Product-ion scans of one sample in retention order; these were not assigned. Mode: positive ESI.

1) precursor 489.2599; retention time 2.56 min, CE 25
76.000;1, 80.948;1, 90.977;4, 164.921;1, 205.986;1, 217.184;1, 220.934;1, 263.901;1, 294.877;1, 300.876;1, 314.280;1, 341.172;2, 382.055;1, 418.993;2, 421.238;1, 426.251;1, 431.231;10, 489.260;100

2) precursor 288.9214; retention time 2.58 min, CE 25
90.977;100, 220.934;59

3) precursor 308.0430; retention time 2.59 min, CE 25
90.977;12, 170.100;10, 176.967;4, 202.071;10, 204.087;59, 219.001;3, 252.049;3, 267.017;3, 270.003;2, 284.019;12, 285.027;100, 308.043;34

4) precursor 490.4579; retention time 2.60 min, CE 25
90.977;3, 108.842;1, 113.978;1, 140.143;7, 214.903;1, 313.274;1, 351.323;29, 377.338;7, 417.365;1, 419.993;1, 422.799;1, 431.231;2, 432.237;4, 449.185;1, 490.458;100

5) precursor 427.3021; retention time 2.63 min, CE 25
80.948;1, 85.028;1, 90.977;3, 165.090;2, 220.934;2, 232.929;1, 288.921;1, 301.139;1, 307.194;1, 324.325;4, 325.205;1, 410.361;1, 427.302;100

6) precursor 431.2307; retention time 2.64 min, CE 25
90.977;4, 120.003;6, 158.964;3, 205.985;54, 226.951;4, 294.878;3, 385.243;8, 431.230;100

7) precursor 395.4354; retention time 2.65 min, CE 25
81.070;1, 83.086;1, 85.029;1, 90.977;1, 95.086;1, 109.101;1, 131.117;2, 172.115;1, 213.837;1, 213.861;1, 395.435;100

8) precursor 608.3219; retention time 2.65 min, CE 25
86.097;5, 89.060;2, 90.977;3, 104.107;100, 184.073;15, 324.893;4, 392.879;4, 439.203;2, 440.206;3, 447.216;5, 467.373;9, 477.230;6, 495.265;3, 496.269;13, 503.240;5, 506.291;15, 552.327;8, 562.317;15, 608.317;26

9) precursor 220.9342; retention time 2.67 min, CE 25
90.977;100

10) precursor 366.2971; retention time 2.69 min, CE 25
80.948;2, 82.945;1, 90.977;5, 91.954;1, 102.128;1, 215.267;1, 220.934;1, 280.269;1, 298.920;1, 301.846;1, 317.238;1, 366.297;100

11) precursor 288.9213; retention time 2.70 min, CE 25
90.977;100, 220.934;60

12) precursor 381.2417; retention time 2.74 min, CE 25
84.960;3, 294.210;2, 312.220;24, 330.231;4, 340.215;100, 358.226;12, 381.241;13

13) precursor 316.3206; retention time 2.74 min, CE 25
90.977;9, 155.070;11, 203.128;7, 204.130;8, 204.933;4, 214.917;24, 226.916;5, 232.927;100, 235.204;5, 248.090;5, 248.883;4, 250.938;65, 252.896;19, 255.944;20, 256.263;97, 263.237;4, 266.892;18, 268.910;4, 269.910;5, 270.906;26, 273.954;6, 274.972;5

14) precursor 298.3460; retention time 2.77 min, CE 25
80.948;1, 90.977;1, 256.263;5, 257.266;36, 280.234;1, 298.346;100

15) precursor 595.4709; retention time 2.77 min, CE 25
312.220;10, 340.215;100, 358.226;12, 381.241;13, 400.273;5, 465.235;22, 466.234;4, 527.203;5, 527.291;4

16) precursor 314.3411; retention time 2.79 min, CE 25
250.901;2, 268.911;2, 279.232;2, 296.330;1, 297.242;1, 314.341;100

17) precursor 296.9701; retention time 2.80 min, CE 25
232.928;7, 250.938;4, 256.263;100, 279.231;3

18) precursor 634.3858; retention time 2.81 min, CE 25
90.977;5, 104.107;37, 116.071;5, 160.042;18, 176.070;4, 184.073;100, 214.265;4, 217.064;45, 220.043;13, 220.934;5, 282.279;97, 288.921;8, 300.289;20, 317.095;9, 335.105;65, 350.892;12, 418.880;4, 465.233;6, 493.390;16, 498.153;8, 532.307;5, 588.330;7

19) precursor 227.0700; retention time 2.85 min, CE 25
84.960;22, 90.977;100, 102.970;3, 125.096;3, 125.986;11, 143.997;16, 158.964;16, 162.007;2, 163.027;5, 167.013;4, 184.099;5, 186.043;3, 189.111;2, 191.107;2

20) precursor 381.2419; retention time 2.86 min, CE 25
80.948;4, 81.070;3, 83.086;2, 84.960;3, 90.977;4, 95.086;4, 97.101;2, 109.101;3, 164.920;3, 265.252;3, 312.220;22, 330.232;4, 340.216;100, 353.211;13, 358.226;13, 381.242;13

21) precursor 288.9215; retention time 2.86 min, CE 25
90.977;100, 220.934;56

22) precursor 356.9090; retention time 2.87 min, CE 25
80.948;4, 81.070;4, 83.086;3, 90.977;56, 95.086;2, 107.086;2, 158.964;5, 189.113;2, 220.934;100, 226.952;5, 253.272;5, 287.006;3, 288.922;46, 311.260;4

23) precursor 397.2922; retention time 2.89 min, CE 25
81.070;1, 90.977;4, 92.900;1, 95.086;2, 109.101;1, 123.118;1, 212.236;2, 215.116;1, 320.226;5, 328.863;1, 338.236;22, 338.674;1, 354.208;1, 355.211;7, 356.202;27, 361.253;1, 374.212;5, 397.291;100

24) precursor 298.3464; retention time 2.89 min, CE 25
80.948;1, 82.945;1, 90.977;1, 232.928;1, 234.924;1, 252.933;1, 256.264;1, 257.266;6, 271.144;1, 280.235;1, 298.346;100

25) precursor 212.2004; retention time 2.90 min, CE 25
81.070;7, 83.086;9, 95.086;9, 97.065;5, 97.101;18, 100.076;7, 107.086;5, 109.101;4, 111.080;6, 111.117;7, 114.091;9, 121.101;9, 125.096;5, 128.107;6, 135.117;6, 142.122;4, 167.154;8, 177.163;40, 190.017;4, 195.174;29, 197.094;4, 212.199;100

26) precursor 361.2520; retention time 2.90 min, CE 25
320.225;22, 338.236;100, 356.247;3, 361.252;11

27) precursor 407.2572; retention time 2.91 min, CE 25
320.225;9, 338.236;28, 366.231;100, 407.258;2

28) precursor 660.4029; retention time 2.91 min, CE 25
104.107;3, 116.071;7, 160.042;17, 176.070;6, 184.073;16, 213.782;3, 217.064;55, 220.042;16, 308.294;100, 317.095;7, 326.305;20, 335.105;75

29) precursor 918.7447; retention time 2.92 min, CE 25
320.225;4, 338.236;17, 356.202;100, 374.212;20, 397.229;12, 416.260;5, 637.474;11

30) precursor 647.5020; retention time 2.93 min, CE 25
320.226;4, 338.236;14, 366.231;100, 407.257;2

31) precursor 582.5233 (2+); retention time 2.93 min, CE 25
301.252;100, 301.754;27, 321.765;7, 322.267;2, 441.888;21, 442.389;10

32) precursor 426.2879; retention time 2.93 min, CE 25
90.977;4, 304.260;5, 320.225;7, 338.236;28, 339.201;3, 357.205;3, 366.231;100, 407.257;5

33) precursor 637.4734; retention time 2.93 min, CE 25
184.073;9, 320.225;8, 338.236;36, 356.202;100, 361.252;2, 374.212;17, 397.228;14, 416.259;5, 637.470;3

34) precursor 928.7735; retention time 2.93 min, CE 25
338.236;8, 366.231;100, 407.257;7, 426.288;2

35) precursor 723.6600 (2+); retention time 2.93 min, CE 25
301.252;100, 302.255;4, 321.765;12, 322.267;4, 335.191;3, 336.193;3, 367.180;2, 441.888;40, 442.389;28, 442.891;5, 462.402;2, 681.480;4

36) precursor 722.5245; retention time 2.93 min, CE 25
184.073;2, 301.252;100, 304.260;2, 321.765;12, 335.190;28, 337.207;3, 338.235;3, 349.170;6, 353.201;12, 354.208;5, 367.180;20, 381.157;4, 382.203;10, 413.258;8, 441.177;3, 441.888;33, 462.400;2, 616.460;7, 652.480;2, 680.477;7

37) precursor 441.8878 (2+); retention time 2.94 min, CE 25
301.252;100, 301.754;28, 321.765;11, 322.267;4, 441.888;4

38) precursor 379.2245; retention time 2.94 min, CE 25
90.977;6, 170.010;16, 174.006;21, 176.022;6, 184.026;69, 188.021;55, 198.042;35, 202.037;50, 212.058;12, 216.053;9, 223.099;6, 225.053;9, 226.073;9, 240.090;8, 296.151;18, 320.226;13, 336.184;7, 337.974;6, 338.198;100, 338.237;54, 361.253;6, 379.222;8

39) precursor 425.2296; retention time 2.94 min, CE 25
90.977;28, 170.011;14, 174.006;14, 184.026;45, 188.021;42, 198.042;30, 202.037;42, 212.058;9, 220.934;30, 225.053;8, 226.073;9, 237.114;8, 240.089;9, 288.920;12, 296.151;16, 305.263;26, 338.198;100, 339.240;16, 366.233;15, 379.226;8, 384.165;22, 384.224;75

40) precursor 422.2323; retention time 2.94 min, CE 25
90.977;5, 109.101;2, 127.112;13, 214.799;5, 282.163;2, 302.175;4, 321.229;3, 335.201;15, 338.236;8, 339.240;18, 353.211;100, 362.258;2, 376.227;8, 381.207;86, 382.164;3, 394.238;4, 395.257;4, 422.231;7

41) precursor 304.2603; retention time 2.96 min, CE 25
304.260;100

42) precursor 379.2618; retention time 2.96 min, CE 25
90.977;8, 158.011;6, 170.011;17, 172.026;8, 174.006;25, 184.026;74, 188.021;59, 198.042;39, 202.037;55, 211.038;7, 212.058;12, 216.053;8, 225.054;9, 226.074;11, 235.099;6, 237.115;9, 240.090;9, 296.152;20, 320.225;12, 337.974;7, 338.198;100, 338.237;58

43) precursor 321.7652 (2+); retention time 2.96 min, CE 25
169.622;5, 299.061;3, 301.252;100, 321.765;14, 339.239;7

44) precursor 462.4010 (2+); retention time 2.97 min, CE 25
301.252;100, 301.754;28, 321.765;13, 322.267;4, 441.888;10, 442.389;5

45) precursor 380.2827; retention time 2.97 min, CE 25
184.027;3, 185.029;3, 188.022;3, 198.042;2, 202.037;3, 320.225;21, 338.236;100, 339.202;9, 339.242;4, 352.215;6, 353.212;4, 356.247;3, 357.207;3, 361.252;11, 380.284;7

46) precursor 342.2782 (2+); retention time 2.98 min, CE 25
169.622;2, 301.252;100, 321.765;15, 322.267;4

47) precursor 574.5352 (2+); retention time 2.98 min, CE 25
214.230;4, 293.263;32, 293.767;9, 302.268;44, 302.308;2, 302.770;18, 304.262;3, 311.189;3, 311.274;7, 311.774;3, 313.777;8, 314.278;4, 433.899;100, 434.400;55, 442.904;17, 443.406;10, 454.411;30, 454.914;18, 463.928;10, 464.433;6, 468.156;4, 574.534;12

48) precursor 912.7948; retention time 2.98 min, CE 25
90.977;4, 104.107;4, 184.073;4, 215.050;6, 215.070;4, 219.265;3, 291.118;2, 340.270;4, 350.253;100, 368.264;78, 386.273;5, 391.281;15, 410.313;7, 603.533;4, 631.524;43

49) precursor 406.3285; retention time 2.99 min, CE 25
294.202;2, 320.225;8, 338.236;36, 360.323;26, 366.231;100, 406.328;29

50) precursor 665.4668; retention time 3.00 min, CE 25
184.073;5, 335.190;7, 338.197;3, 349.170;2, 354.208;21, 367.180;2, 383.221;10, 384.224;11, 496.270;4, 497.272;5, 552.331;2, 553.332;5, 587.515;2, 592.438;100, 609.396;4, 623.528;33, 633.465;3

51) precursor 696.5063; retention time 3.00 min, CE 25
184.073;3, 295.194;15, 313.204;69, 331.215;17, 336.222;5, 338.235;2, 339.221;2, 355.251;2, 366.231;15, 369.230;39, 387.241;5, 410.254;4, 415.236;100, 456.262;6, 475.291;3, 576.463;7

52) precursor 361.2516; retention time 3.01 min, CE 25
320.225;20, 338.236;100, 356.246;3, 361.250;11

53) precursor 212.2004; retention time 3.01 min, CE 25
81.070;8, 83.086;11, 95.086;12, 97.065;5, 97.101;17, 100.076;9, 107.086;5, 109.101;5, 111.080;6, 111.117;9, 114.091;9, 121.101;10, 125.096;5, 128.107;6, 135.117;9, 141.138;4, 142.123;4, 167.154;13, 177.163;43, 190.017;4, 195.174;31, 212.198;100

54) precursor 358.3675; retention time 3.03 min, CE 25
80.948;1, 90.977;2, 101.060;1, 168.962;1, 214.238;1, 220.934;1, 221.938;1, 298.877;2, 318.211;1, 336.219;2, 338.238;1, 340.357;1, 358.367;100

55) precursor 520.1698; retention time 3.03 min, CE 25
81.070;2, 83.086;4, 89.060;4, 90.977;98, 95.086;4, 97.101;3, 121.101;3, 133.086;3, 191.909;2, 221.919;17, 252.268;3, 264.268;32, 280.263;15, 282.279;4, 301.211;23, 332.141;3, 379.153;10, 397.164;3, 447.141;100, 452.183;4, 502.497;39, 520.172;12

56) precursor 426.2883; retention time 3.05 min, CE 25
80.948;5, 85.029;9, 90.977;19, 220.935;13, 288.922;4, 298.877;6, 304.261;13, 320.228;7, 338.236;25, 339.202;3, 357.206;3, 357.926;3, 366.231;100, 407.258;7, 426.295;6

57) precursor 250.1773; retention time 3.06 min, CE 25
250.177;100

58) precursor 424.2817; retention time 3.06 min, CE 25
80.948;6, 82.945;4, 89.060;8, 90.977;57, 96.993;35, 110.000;5, 133.086;5, 149.024;18, 167.034;6, 190.978;3, 220.934;100, 222.089;3, 222.125;7, 237.149;12, 239.148;6, 252.135;8, 266.151;12, 288.921;76, 304.260;57, 338.235;6, 383.221;31, 422.268;4

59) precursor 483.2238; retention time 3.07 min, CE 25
80.948;3, 90.977;5, 97.026;5, 97.101;3, 125.096;4, 166.962;3, 189.112;3, 198.989;27, 220.935;3, 278.894;3, 288.921;8, 301.807;3, 342.309;8, 353.266;16, 363.181;28, 381.192;11, 391.212;3, 404.209;4, 423.238;3, 437.217;100, 442.126;3, 478.246;4

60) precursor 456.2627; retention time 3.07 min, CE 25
90.977;5, 295.194;20, 313.204;100, 331.215;28, 336.221;10, 339.221;2, 354.231;3, 355.253;4, 369.231;37, 387.240;5, 410.258;5, 415.236;64

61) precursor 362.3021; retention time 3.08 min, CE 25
80.948;1, 90.977;5, 96.922;1, 158.964;4, 164.920;4, 174.130;1, 215.103;1, 226.949;2, 244.900;1, 253.864;1, 256.262;1, 266.891;2, 271.874;1, 294.878;6, 298.934;1, 300.290;1, 316.870;2, 321.207;3, 327.251;2, 338.232;1, 339.222;5, 362.301;100

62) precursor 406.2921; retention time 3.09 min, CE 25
90.977;5, 220.934;2, 248.162;52, 266.172;100, 360.323;28, 366.232;3

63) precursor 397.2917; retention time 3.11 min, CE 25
90.977;1, 397.291;100

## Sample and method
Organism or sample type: Homo sapiens
Instrument: ABI Sciex 6600 TripleTOF
Sample: strain: PLC/PRF/5 (PLC) hepatocellular carcinoma cell line; material: Cultured cells; genotype: wild type; chromatography: HILIC; ACQUITY UPLC BEH Amide (100 x 2.1mm,1.7um)
Dataset: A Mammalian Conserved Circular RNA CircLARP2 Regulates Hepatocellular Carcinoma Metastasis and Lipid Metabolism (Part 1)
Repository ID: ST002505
